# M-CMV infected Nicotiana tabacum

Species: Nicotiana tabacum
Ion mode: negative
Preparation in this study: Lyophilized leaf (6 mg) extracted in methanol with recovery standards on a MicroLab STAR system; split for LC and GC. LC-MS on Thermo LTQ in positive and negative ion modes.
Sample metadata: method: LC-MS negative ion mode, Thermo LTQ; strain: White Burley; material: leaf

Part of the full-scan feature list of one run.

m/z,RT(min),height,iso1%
209.1,4.72,3.2e3,-
271.0,4.72,1.3e3,-
543.4,4.72,1.1e3,-
344.8,4.72,1.0e3,-
240.1,4.72,7.2e2,-
599.4,4.73,3.5e3,36
683.4,4.73,3.4e3,48
499.3,4.73,2.0e3,-
272.4,4.73,1.6e3,-
372.6,4.73,1.5e3,-
652.6,4.73,1.3e3,-
266.7,4.73,1.3e3,-
500.4,4.73,1.1e3,-
653.4,4.73,1.0e3,-
545.3,4.73,9.9e2,-
244.1,4.73,9.3e2,-
645.4,4.73,2.1e3,45
595.5,4.73,9.2e2,-
395.3,4.74,5.7e3,-
417.2,4.74,1.2e3,-
537.2,4.74,1.0e3,-
569.4,4.74,9.7e2,-
629.6,4.74,8.1e2,-
624.1,4.74,8.0e2,-
335.4,4.74,7.7e2,-
567.4,4.75,3.2e3,-
328.3,4.75,2.4e3,-
714.5,4.75,2.0e3,-
523.5,4.75,1.9e3,-
737.1,4.75,1.0e3,45
314.2,4.75,8.5e2,-
367.3,4.75,7.6e2,-
690.3,4.75,7.5e2,-
356.7,4.76,2.1e3,-
845.4,4.76,1.9e3,40
818.0,4.76,1.3e3,-
334.3,4.76,1.1e3,-
262.4,4.76,1.1e3,-
270.4,4.77,3.1e3,-
589.3,4.77,1.3e3,62
482.5,4.77,1.2e3,-
261.3,4.77,1.1e3,-
610.7,4.77,1.0e3,-
681.3,4.77,9.3e2,-
620.6,4.77,8.9e2,-
641.6,4.77,7.3e2,-
687.0,4.77,7.3e2,-
625.7,4.77,7.3e2,-
106.1,4.77,3.9e3,-
329.3,4.77,3.2e3,-
333.3,4.77,1.8e3,-
421.1,4.77,1.3e3,-
631.2,4.77,1.2e3,-
818.4,4.77,1.1e3,-
753.2,4.77,1.0e3,51
660.8,4.77,9.1e2,-
403.0,4.77,8.5e2,-
569.1,4.78,5.9e3,26
395.3,4.78,5.5e3,26
608.8,4.78,1.5e3,52
500.9,4.78,1.3e3,-
711.2,4.78,1.2e3,-
393.1,4.78,1.2e3,-
373.0,4.78,1.2e3,-
267.4,4.78,1.1e3,-
602.5,4.78,9.9e2,-
549.1,4.78,9.3e2,-
679.3,4.78,7.8e2,-
684.2,4.78,7.4e2,-
716.2,4.79,1.9e3,-
399.2,4.79,1.6e3,-
842.3,4.79,1.1e3,-
386.9,4.79,1.0e3,-
597.6,4.79,8.3e2,-
480.4,4.79,7.3e2,-
735.2,4.79,7.3e2,-
793.5,4.79,7.3e2,-
327.3,4.80,5.5e3,-
709.3,4.80,1.5e3,-
667.7,4.80,1.3e3,-
356.3,4.80,1.1e3,-
655.6,4.80,9.4e2,-
992.0,4.80,8.5e2,-
632.4,4.80,7.7e2,-
484.9,4.80,7.3e2,-
423.3,4.81,3.5e3,-
673.3,4.81,2.5e3,-
526.9,4.81,1.4e3,-
929.2,4.81,1.4e3,-
561.4,4.81,1.2e3,-
548.5,4.81,1.2e3,-
267.0,4.81,1.3e3,-
356.6,4.82,1.8e3,-
669.6,4.82,1.2e3,-
389.0,4.82,1.2e3,-
520.6,4.82,8.9e2,-
300.4,4.82,7.7e2,-
263.3,4.83,1.3e3,-
372.5,4.83,1.1e3,-
745.6,4.83,1.0e3,-
792.5,4.83,9.3e2,-
469.2,4.83,8.8e2,-
529.5,4.83,7.3e2,-
250.8,4.84,4.0e3,-
575.3,4.84,2.4e3,33
371.2,4.84,1.8e3,-
502.7,4.84,1.2e3,-
671.6,4.84,9.5e2,-
744.6,4.84,8.2e2,-
457.4,4.84,7.6e2,-
383.2,4.85,2.3e3,-
665.5,4.85,1.4e3,-
451.3,4.85,8.7e2,-
560.5,4.85,8.6e2,-
638.3,4.85,7.2e2,-
320.3,4.86,1.3e3,-
819.5,4.86,1.2e3,-
210.2,4.86,8.5e2,-
416.6,4.86,8.5e2,-
576.2,4.86,8.3e2,-
225.2,4.86,8.0e2,-
319.3,4.86,3.4e3,-
501.4,4.86,2.3e3,50
645.5,4.86,2.0e3,64
524.5,4.86,1.1e3,-
628.3,4.86,8.4e2,-
706.8,4.86,7.6e2,-
630.4,4.86,7.5e2,-
772.7,4.86,7.4e2,-
202.1,4.86,7.2e2,-
615.2,4.87,2.7e3,30
387.2,4.87,2.0e3,-
681.2,4.87,1.6e3,-
682.3,4.87,1.4e3,-
418.4,4.87,1.0e3,-
373.1,4.87,9.6e2,-
689.0,4.87,7.8e2,-
106.3,4.88,4.4e3,-
96.2,4.88,1.5e3,-
291.2,4.88,1.3e3,-
370.5,4.88,1.2e3,-
330.4,4.88,1.0e3,-
611.3,4.88,8.1e2,-
567.4,4.88,7.5e2,-
664.7,4.88,7.2e2,-
505.4,4.89,4.2e3,32
489.2,4.89,4.2e3,-
898.3,4.89,2.9e3,-
589.1,4.89,1.9e3,-
649.7,4.89,1.4e3,-
485.2,4.89,1.2e3,-
482.4,4.89,1.2e3,-
694.8,4.89,1.1e3,-
672.5,4.89,8.5e2,-
660.5,4.89,8.0e2,-
838.6,4.89,7.9e2,-
335.3,4.90,3.0e3,-
789.6,4.90,1.7e3,37
647.5,4.90,1.3e3,-
590.6,4.90,9.9e2,-
427.1,4.90,9.6e2,-
724.5,4.90,8.3e2,-
353.5,4.90,7.6e2,-
425.2,4.90,3.0e3,-
433.3,4.90,1.7e3,-
169.1,4.90,1.7e3,-
212.1,4.90,9.9e2,-
701.3,4.90,9.2e2,71
719.6,4.90,8.6e2,-
909.0,4.90,8.4e2,-
693.2,4.90,7.8e2,-
462.4,4.90,7.2e2,-
381.2,4.91,5.5e3,-
380.1,4.91,3.1e3,-
413.3,4.91,2.8e3,32
382.1,4.91,2.5e3,-
697.2,4.91,2.1e3,-
480.4,4.91,1.5e3,-
732.9,4.91,1.3e3,-
376.2,4.91,9.5e2,-
812.8,4.91,9.2e2,-
827.3,4.91,9.0e2,40
831.6,4.91,9.0e2,-
690.5,4.91,8.9e2,-
584.5,4.91,8.2e2,-
688.4,4.91,7.4e2,-
480.6,4.92,2.8e3,-
462.9,4.92,2.6e3,-
481.4,4.92,2.3e3,-
495.0,4.92,2.2e3,-
607.4,4.92,2.1e3,59
419.3,4.92,1.5e3,42
586.7,4.92,1.4e3,-
817.2,4.92,1.3e3,-
704.8,4.92,9.7e2,-
564.7,4.92,9.1e2,-
563.8,4.92,8.6e2,-
648.6,4.92,7.9e2,-
687.4,4.92,7.4e2,-
516.4,4.92,7.4e2,-
